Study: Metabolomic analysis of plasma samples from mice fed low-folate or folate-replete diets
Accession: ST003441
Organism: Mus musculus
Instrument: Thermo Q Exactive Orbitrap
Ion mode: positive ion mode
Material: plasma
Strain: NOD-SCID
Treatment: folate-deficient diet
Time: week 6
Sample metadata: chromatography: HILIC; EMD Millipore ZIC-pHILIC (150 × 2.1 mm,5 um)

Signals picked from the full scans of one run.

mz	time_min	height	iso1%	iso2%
190.117	5.50	5.7e4	-	-
574.317	5.52	1.3e5	-	-
144.056	5.54	1.3e5	-	-
313.248	5.54	7.1e4	-	-
262.165	5.56	3.2e5	-	-
144.096	5.56	2.2e5	-	-
144.107	5.56	1.5e5	-	-
186.185	5.56	7.7e4	-	-
421.173	5.56	6.1e4	-	-
121.072	5.58	4.2e5	-	-
215.035	5.58	1.8e5	-	-
324.845	5.60	5.1e5	-	-
130.159	5.60	4.2e5	11	-
326.844	5.60	2.2e5	-	-
138.116	5.60	2.0e5	-	-
413.778	5.60	7.9e4	-	-
152.949	5.60	7.7e4	-	-
303.968	5.60	7.4e4	-	-
415.776	5.60	6.9e4	-	-
179.064	5.60	6.5e4	-	-
322.847	5.62	3.1e5	-	-
85.076	5.62	1.8e5	-	-
132.096	5.62	1.6e5	-	-
305.966	5.62	6.6e4	-	-
287.196	5.62	5.7e4	-	-
221.035	5.64	2.2e5	-	-
145.099	5.64	1.4e5	-	-
828.549	5.64	5.7e4	-	-
514.312	5.66	4.8e5	-	-
192.066	5.66	2.8e5	-	-
235.050	5.66	1.9e5	-	-
136.076	5.66	1.5e5	-	-
146.118	5.66	1.1e5	-	-
217.034	5.66	1.1e5	-	-
223.033	5.66	1.1e5	-	-
303.227	5.66	9.9e4	-	-
522.379	5.66	7.3e4	-	-
168.113	5.66	7.2e4	-	-
146.060	5.68	1.0e5	-	-
94.065	5.68	7.5e4	-	-
